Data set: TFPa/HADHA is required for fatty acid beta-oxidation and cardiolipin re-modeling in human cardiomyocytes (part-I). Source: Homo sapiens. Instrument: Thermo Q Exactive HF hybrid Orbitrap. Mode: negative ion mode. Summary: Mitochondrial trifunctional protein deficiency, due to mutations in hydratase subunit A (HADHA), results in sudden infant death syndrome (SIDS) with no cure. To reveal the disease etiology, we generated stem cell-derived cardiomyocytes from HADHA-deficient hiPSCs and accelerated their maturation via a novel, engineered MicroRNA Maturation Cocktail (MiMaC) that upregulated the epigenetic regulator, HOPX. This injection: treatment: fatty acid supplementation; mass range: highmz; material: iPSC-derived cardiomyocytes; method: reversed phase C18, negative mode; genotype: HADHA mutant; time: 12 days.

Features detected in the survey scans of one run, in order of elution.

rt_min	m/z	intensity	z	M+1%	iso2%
5.85	1541.0885	4.7e4	-	-	-
5.85	1592.1095	4.4e4	1	72	-
5.85	1453.2973	3.4e4	-	-	-
5.85	1509.1138	2.7e4	-	-	-
5.85	1485.1069	2.5e4	-	-	-
5.85	1419.1078	2.2e4	-	-	-
5.85	1759.7437	2.1e4	-	-	-
5.85	1760.2410	1.9e4	-	-	-
5.86	1510.1215	4.4e4	-	-	-
5.87	1557.1885	7.1e4	1	55	-
5.87	1280.0788	4.6e4	1	34	-
5.87	1388.9677	2.2e4	1	127	-
5.87	1313.9309	1.8e4	-	-	-
5.88	1278.0709	1.1e5	-	-	-
5.88	1316.0860	8.4e4	1	91	51
5.88	1501.8689	7.2e4	-	-	-
5.88	1249.8609	6.2e4	1	90	48
5.88	1490.0897	6.1e4	1	78	-
5.88	1502.3221	6.0e4	1	102	-
5.88	1525.1793	5.5e4	1	84	-
5.88	1363.9485	5.1e4	1	128	58
5.88	1466.0942	3.7e4	1	87	-
5.88	1550.1931	3.6e4	1	133	88
5.88	1600.0596	3.3e4	1	113	66
5.88	1450.0581	2.9e4	-	-	-
5.88	1321.8977	2.2e4	1	101	-
5.88	1262.8281	2.1e4	-	-	-
5.88	1362.1271	1.9e4	-	-	-
5.88	1278.8173	1.8e4	-	-	-
5.88	1606.1769	1.3e5	-	-	-
5.88	1469.1262	6.4e4	-	-	-
5.88	1451.0572	4.7e4	-	-	-
5.88	1412.1458	3.4e4	1	84	65
5.88	1274.8853	3.4e4	1	118	84
5.88	1668.2264	2.3e4	1	85	-
5.88	1302.8502	2.0e4	-	-	-
5.88	1558.1306	1.9e4	-	-	-
5.88	1550.0913	1.1e5	1	109	63
5.88	1514.1672	3.5e4	-	-	-
5.88	1318.8541	1.9e4	-	-	-
5.89	1516.1079	1.3e5	1	101	-
5.89	1608.1862	7.3e4	-	-	-
5.89	1508.1140	7.1e4	-	-	-
5.90	1527.0885	9.6e4	-	-	-
5.90	1423.0990	2.1e4	1	69	-
5.90	1582.1823	1.8e4	-	-	-
5.90	1498.1137	1.2e5	1	37	-
5.90	1670.1669	9.1e4	1	106	64
5.90	1213.7668	6.3e4	1	71	26
5.90	1580.1467	4.4e4	-	-	-
5.90	1646.1661	4.1e4	1	100	61
5.91	1607.1815	1.3e5	-	-	-
5.91	1457.1030	8.5e4	1	33	-
5.91	1459.1641	6.7e4	1	107	-
5.91	1301.0875	4.5e4	-	-	-
5.91	1462.1678	3.3e4	1	36	-
5.91	1373.0826	3.2e4	1	112	47
5.91	1620.1579	3.2e4	-	-	-
5.91	1656.1600	2.9e4	1	95	-
5.91	1560.1301	1.9e4	-	-	-
5.91	1734.2632	1.2e5	1	102	69
5.91	1655.2713	1.1e5	1	98	-
5.91	1431.0936	8.0e4	-	-	-
5.91	1720.2467	5.9e4	1	128	60
5.91	1561.2162	5.3e4	-	-	-
5.91	1694.2374	3.3e4	1	120	-
5.91	1609.1871	2.8e4	-	-	-
5.91	1696.1884	2.7e4	1	97	67
5.92	1353.8620	6.9e4	-	-	-
5.92	1708.2489	5.7e4	1	96	64
5.92	1641.2303	5.8e4	-	-	-
5.92	1629.2559	2.4e4	1	86	-
5.92	1594.1328	5.8e4	1	91	-
5.92	1461.1708	5.6e4	-	-	-
5.92	1642.2583	5.5e4	1	65	-
5.92	1413.8842	4.0e4	1	85	37
5.92	1714.2058	2.3e4	-	-	-
5.92	1327.8467	2.2e4	1	102	51
5.92	1576.2754	1.8e4	1	112	60
5.92	1724.2596	1.8e4	1	42	-
5.93	1354.8642	6.0e4	1	44	21
5.93	1622.1588	2.5e4	-	-	-
5.93	1681.2951	2.5e4	1	142	82
5.93	1277.0882	2.2e4	-	-	-
5.93	1716.2041	1.8e4	-	-	-
5.93	1592.1465	5.6e4	1	34	-
5.93	1621.1580	3.4e4	-	-	-
5.94	1644.2188	1.3e5	1	96	53
5.94	1554.2110	1.1e5	1	58	-
5.94	1618.2026	5.1e4	1	88	-
5.94	1525.1338	3.8e4	-	-	-
5.94	1715.2087	2.5e4	-	-	-
5.94	1740.2375	2.3e4	1	88	69
5.94	1612.1321	1.8e4	1	115	-
5.94	1640.1788	5.6e4	-	-	-
5.94	1636.1939	4.9e4	1	87	-
5.94	1598.1458	4.8e4	1	83	-
5.94	1726.2160	2.7e4	1	110	74
5.94	1623.1577	1.9e4	-	-	-
5.95	1638.1612	8.7e4	-	-	-
5.95	1684.2517	5.6e4	1	130	71
5.95	1592.2327	3.9e4	1	64	-
5.95	1624.1422	3.3e4	-	-	-
5.96	1551.1401	5.4e4	-	-	-
5.96	1670.2399	3.5e4	1	97	-
5.96	1437.0900	1.8e4	1	87	-
5.96	1673.2414	1.8e4	-	-	-
5.96	1600.1492	4.2e4	1	72	-
5.96	1561.1656	4.5e4	-	-	-
5.97	1650.1870	1.3e5	1	96	58
5.97	1603.1781	3.4e4	1	113	-
5.97	1668.1761	2.5e4	1	55	-
5.97	1291.8595	1.8e4	-	-	-
5.97	1587.1918	6.1e4	-	-	-
5.97	1676.2049	9.3e4	1	97	55
5.97	1690.2211	6.5e4	1	107	70
5.97	1663.1903	2.9e4	-	-	-
5.98	1637.2271	4.3e4	-	-	-
5.99	1562.2037	2.5e4	1	118	-
5.99	1713.2765	2.3e4	1	71	-
5.99	1617.2530	1.0e5	1	97	56
5.99	1537.2088	6.1e4	-	-	-
5.99	1699.2634	2.3e4	1	101	48
5.99	1265.8459	1.0e5	-	-	-
5.99	1526.1522	6.5e4	1	83	-
5.99	1267.8533	3.0e4	-	-	-
5.99	1625.1487	2.9e4	-	-	-
5.99	1630.2034	2.7e4	-	-	-
5.99	1681.3444	1.8e4	-	-	-
6.00	1643.2653	1.2e5	1	101	50
6.00	1639.1682	9.0e4	-	-	-
6.00	1266.8498	7.9e4	-	-	-
6.00	1552.1635	6.5e4	1	118	70
6.00	1687.2372	4.2e4	1	104	71
6.00	1641.1584	3.6e4	-	-	-
6.00	1628.1905	2.9e4	1	88	-
6.00	1642.2459	2.9e4	-	-	-
6.00	1422.1516	2.7e4	1	84	46
6.00	1518.1761	2.1e4	-	-	-
6.00	1680.3381	2.1e4	-	-	-
6.00	1739.2901	1.9e4	1	80	49
6.00	1725.2782	1.8e4	1	114	-
6.01	1561.1335	9.3e4	1	52	-
6.01	1555.1904	4.7e4	-	-	-
6.01	1408.9767	3.5e4	-	-	-
6.03	1579.2178	1.1e5	1	100	51
6.03	1407.9747	3.0e4	-	-	-
6.03	1443.1197	2.6e4	-	-	-
6.03	1348.1198	2.6e4	1	35	-
6.03	1293.8880	2.4e4	-	-	-
6.04	1345.1134	1.4e5	1	104	48
6.04	1595.1660	5.1e4	-	-	-
6.04	1591.3991	1.8e4	-	-	-
6.05	1442.1132	4.4e4	-	-	-
6.06	1648.2412	1.0e5	1	38	-
6.06	1702.2193	9.8e4	1	100	57
6.06	1716.2357	8.9e4	1	93	51
6.06	1351.8461	7.9e4	-	-	-
6.06	1587.1068	6.7e4	-	-	-
6.06	1582.4242	3.5e4	1	104	44
6.06	1479.9879	3.3e4	1	38	-
6.06	1582.9375	3.3e4	2	112	-
6.06	1319.0977	3.1e4	1	72	37
6.06	1510.1210	3.0e4	1	80	-
6.06	1412.8713	2.8e4	-	-	-
6.06	1627.1740	2.7e4	-	-	-
6.06	1409.9742	2.5e4	-	-	-
6.06	1740.1643	2.5e4	1	83	-
6.06	1503.1619	2.3e4	1	71	-
6.06	1353.8529	2.2e4	-	-	-
6.06	1670.2733	2.1e4	-	-	-
6.06	1279.9971	1.9e4	-	-	-
6.06	1294.8903	1.9e4	1	61	-
6.07	1690.2030	6.2e4	1	83	55
6.07	1669.2700	2.0e4	-	-	-
6.07	1642.1313	1.9e4	1	70	-
6.08	1576.1491	6.3e4	1	64	42
6.08	1640.1482	4.6e4	-	-	-
6.08	1710.2665	3.9e4	1	98	59
6.08	1586.1036	3.3e4	-	-	-
6.08	1411.8676	3.3e4	-	-	-
6.08	1632.1859	3.2e4	-	-	-
6.08	1719.2286	2.6e4	1	60	-
6.08	1673.2500	2.4e4	1	55	-
6.08	1742.2607	2.3e4	1	118	78
6.08	1352.8509	4.9e4	-	-	-
6.08	1686.2616	4.4e4	1	93	51
6.08	1612.2075	3.1e4	-	-	-
6.09	1658.2070	3.8e4	1	106	-
6.09	1728.2419	3.4e4	1	109	72
6.09	1676.1869	2.2e4	1	87	85
6.09	1696.2572	2.1e4	1	112	57
6.09	1536.0947	8.6e4	1	96	-
6.09	1633.1901	3.4e4	-	-	-
6.09	1510.0840	3.2e4	1	101	-
6.09	1672.2497	2.6e4	-	-	-
6.09	1603.1758	1.9e4	-	-	-
6.09	1588.1425	8.9e4	1	94	-
6.10	1594.2054	2.7e4	-	-	-
6.10	1602.1729	2.6e4	-	-	-
6.10	1614.1670	7.2e4	1	91	-
6.10	1462.0752	5.0e4	-	-	-
6.10	1598.1619	4.8e4	1	93	-
6.10	1277.8458	3.8e4	1	79	34
6.10	1480.1289	3.8e4	1	92	50
6.10	1596.1281	3.3e4	1	54	-
6.10	1446.0920	3.2e4	1	84	60
6.10	1530.2072	3.1e4	1	37	-
6.10	1470.0880	2.8e4	1	103	-
6.10	1648.1533	2.3e4	1	106	-
6.10	1365.0778	1.9e4	1	109	-
6.10	1674.1888	1.7e4	1	93	-
6.11	1646.1520	1.8e4	-	-	-
6.11	1460.0682	1.1e5	1	91	-
6.11	1576.1004	3.5e4	-	-	-
6.11	1672.1650	2.3e4	-	-	-
6.11	1463.0770	1.9e4	-	-	-
6.11	1518.1745	1.8e4	-	-	-
6.12	1518.0853	1.4e5	1	87	-
6.12	1554.1263	1.4e5	1	94	-
6.12	1517.1782	6.0e4	-	-	-
6.12	1577.1080	4.0e4	1	74	-
6.12	1647.1673	2.3e4	-	-	-
6.12	1673.1778	2.2e4	-	-	-
6.13	1505.1096	1.8e4	-	-	-
6.13	1494.0884	1.1e5	1	92	-
6.13	1552.1035	7.0e4	1	104	-
6.13	1562.1129	5.7e4	1	88	-
6.13	1588.2289	1.7e4	-	-	-
6.14	1544.1007	1.1e5	1	101	-
6.14	1570.1129	3.9e4	1	100	-
6.14	1342.1036	1.3e5	1	102	-
6.14	1617.1927	7.5e4	-	-	-
6.14	1624.1868	6.4e4	1	80	-
6.14	1640.1945	5.6e4	1	88	-
6.14	1648.1859	4.1e4	1	113	-
6.14	1622.1733	3.8e4	1	87	-
6.14	1612.1525	3.1e4	-	-	-
6.14	1589.2407	2.9e4	-	-	-
6.14	1552.1980	2.6e4	1	32	-
6.14	1586.1285	2.5e4	-	-	-
6.14	1584.0988	1.9e4	1	69	-
6.15	1360.1151	4.5e4	1	104	40
6.15	1513.1941	3.0e4	1	92	-
6.15	1596.0877	5.9e4	1	89	-
6.15	1594.0984	4.5e4	1	108	-
6.15	1504.1116	3.7e4	-	-	-
6.15	1539.2221	2.6e4	-	-	-
6.15	1643.2088	2.2e4	-	-	-
6.16	1563.2202	1.1e5	1	92	45
6.16	1505.2070	6.6e4	-	-	-
6.16	1392.0945	5.3e4	1	61	-
6.16	1581.2305	5.2e4	-	-	-
6.16	1576.2040	5.0e4	1	86	-
6.16	1561.2013	4.8e4	-	-	-
6.16	1602.0971	4.4e4	1	88	82
6.16	1531.2192	4.2e4	-	-	-
6.16	1399.0943	3.3e4	1	117	55
6.16	1498.3475	2.8e4	1	119	-
6.16	1581.0886	2.6e4	-	-	-
6.16	1587.1183	2.2e4	-	-	-
6.16	1419.0400	1.8e4	1	80	-
6.16	1460.1075	5.5e4	1	95	48
6.17	1491.3424	3.1e4	-	-	-
6.17	1499.3054	2.2e4	-	-	-
6.17	1495.1366	6.5e4	-	-	-
6.17	1582.2278	3.7e4	-	-	-
6.17	1570.2127	3.6e4	1	30	-
6.18	1336.1088	9.9e4	1	101	38
6.18	1589.0803	5.4e4	-	-	-
6.18	1489.8933	3.3e4	1	89	41
6.18	1498.8999	2.7e4	-	-	-
6.19	1528.2042	1.1e5	1	49	24
6.19	1391.0914	5.9e4	-	-	-
6.19	1294.1043	4.4e4	1	85	41
6.19	1490.3391	3.2e4	-	-	-
6.19	1491.2988	3.1e4	-	-	-
6.19	1536.1073	2.6e4	-	-	-
6.19	1302.1078	2.4e4	1	93	42
6.19	1243.8729	2.4e4	1	82	41
6.19	1542.1424	1.4e5	-	-	-
6.19	1344.1157	8.9e4	1	79	38
6.19	1580.0865	2.6e4	-	-	-
6.19	1384.8656	2.0e4	-	-	-
6.19	1598.0796	1.8e4	-	-	-
6.20	1544.1205	2.6e4	-	-	-
6.20	1613.1500	2.5e4	-	-	-
6.20	1386.1319	2.1e4	1	103	-
6.21	1383.8642	6.7e4	-	-	-
6.22	1338.8603	1.1e5	1	29	-
6.22	1588.1285	1.1e5	1	100	57
6.22	1543.1343	7.4e4	-	-	-
6.22	1544.2187	4.9e4	1	55	-
6.22	1628.1106	4.1e4	1	101	92
6.22	1606.0857	3.5e4	1	61	-
6.22	1463.8609	3.3e4	1	89	38
6.22	1610.2130	3.0e4	1	113	48
6.22	1417.8544	2.8e4	1	85	-
6.22	1379.9903	2.4e4	-	-	-
6.22	1609.1035	1.9e4	1	85	-
6.22	1592.1812	1.3e5	1	97	-
6.22	1355.8412	1.1e5	1	80	41
6.22	1554.1231	1.1e5	1	102	-
6.22	1398.8607	7.9e4	1	69	31
6.22	1215.7831	5.4e4	-	-	-
6.22	1642.1918	4.5e4	1	87	-
6.22	1437.8457	3.4e4	1	68	36
6.22	1666.2072	2.8e4	1	101	75
6.22	1477.8757	2.0e4	1	83	41
6.22	1620.1133	1.9e4	1	84	-
6.22	1403.8373	1.8e4	1	97	38
6.23	1553.2176	6.5e4	1	33	-
6.23	1564.1244	3.6e4	1	71	-
6.23	1543.2244	2.8e4	-	-	-
6.23	1391.8389	2.5e4	1	72	37
6.23	1451.8585	2.1e4	1	68	50
6.23	1577.2415	5.4e4	-	-	-
6.23	1614.1473	4.2e4	1	94	-
6.23	1575.2435	2.6e4	-	-	-
6.23	1377.8241	2.0e4	1	67	-
6.24	1620.2350	5.0e4	1	40	-
6.25	1622.1510	7.0e4	1	100	-
6.25	1578.2471	6.3e4	1	65	22
6.25	1624.1811	4.6e4	-	-	-
6.25	1660.2403	3.5e4	1	91	-
6.26	1610.2608	4.8e4	-	-	-
6.26	1211.7494	3.8e4	1	81	-
6.26	1583.2479	2.2e4	-	-	-
6.26	1701.2225	2.0e4	1	80	-
6.28	1578.2314	3.4e4	-	-	-
6.28	1614.1055	2.6e4	-	-	-
6.28	1563.2425	1.9e4	1	51	-
6.28	1700.2255	1.9e4	-	-	-
6.28	1609.2687	7.1e4	-	-	-
6.28	1646.1454	1.8e4	1	102	-
6.29	1651.2079	2.0e4	-	-	-
6.29	1556.1335	1.1e5	1	87	-
6.29	1610.2739	7.3e4	1	49	-
6.29	1640.1071	5.8e4	1	70	-
6.29	1666.1204	5.0e4	-	-	-
6.29	1537.1683	4.1e4	-	-	-
6.30	1596.1286	1.0e5	-	-	-
6.30	1598.1463	9.7e4	-	-	-
6.30	1589.2465	5.4e4	1	37	-
6.30	1371.1405	1.9e4	-	-	-
6.30	1652.2097	1.8e4	1	70	-
6.30	1396.1467	2.2e4	-	-	-
6.30	1679.1139	2.1e4	-	-	-
6.30	1602.2259	7.1e4	1	102	-
6.30	1588.2440	1.3e5	-	-	-
6.30	1536.1620	1.1e5	-	-	-
6.30	1597.1327	1.0e5	-	-	-
6.30	1643.1319	6.0e4	-	-	-
6.30	1642.1230	3.6e4	-	-	-
6.30	1625.1885	3.4e4	1	125	101
6.30	1605.2440	2.1e4	1	20	-
6.30	1730.1199	2.0e4	-	-	-
6.30	1370.1324	2.0e4	-	-	-
6.30	1740.1330	1.8e4	-	-	-
6.31	1591.2494	9.6e4	1	79	-
6.31	1644.2343	8.8e4	1	115	-
6.31	1656.1286	8.5e4	-	-	-
6.31	1599.1515	6.8e4	-	-	-
6.31	1558.3939	4.1e4	1	106	55
6.31	1540.1903	3.9e4	-	-	-
6.31	1620.1242	3.6e4	1	104	-
6.31	1644.1323	3.4e4	-	-	-
6.31	1738.1259	2.5e4	-	-	-
6.31	1615.1075	2.2e4	1	81	-
6.31	1678.1028	2.1e4	-	-	-
6.31	1543.1516	2.0e4	-	-	-
6.31	1397.1506	2.0e4	1	58	-
6.31	1481.0986	1.8e4	-	-	-
6.31	1453.0596	1.8e4	-	-	-
6.31	1512.1335	1.8e4	1	79	59
6.31	1592.1371	1.8e4	1	69	-
6.31	1428.1262	1.8e4	1	31	-
6.31	1302.9224	1.8e4	-	-	-
6.32	1564.1737	3.3e4	-	-	-
6.33	1425.1141	8.8e4	1	96	56
6.33	1648.1229	4.8e4	1	102	-
6.33	1497.1547	2.8e4	-	-	-
6.33	1347.8885	2.0e4	-	-	-
6.33	1731.1261	1.9e4	1	66	-
6.33	1662.1421	1.1e5	1	114	79
6.33	1578.1682	1.1e5	1	37	-
6.33	1657.1294	8.3e4	1	59	32
6.33	1646.2543	5.2e4	-	-	-
6.33	1953.3798	3.7e4	1	105	-
6.33	1557.9174	3.5e4	1	115	48
6.33	1593.2512	3.4e4	1	33	-
6.33	1667.1271	3.1e4	-	-	-
6.33	1539.1909	3.1e4	1	115	96
6.33	1503.0808	2.6e4	-	-	-
6.33	1739.1292	2.5e4	-	-	-
6.33	1287.8615	2.3e4	1	90	55
6.33	1391.9834	2.2e4	1	97	-
6.33	1675.1002	1.8e4	-	-	-
6.34	1568.1183	5.1e4	-	-	-
6.34	1607.1556	4.1e4	-	-	-
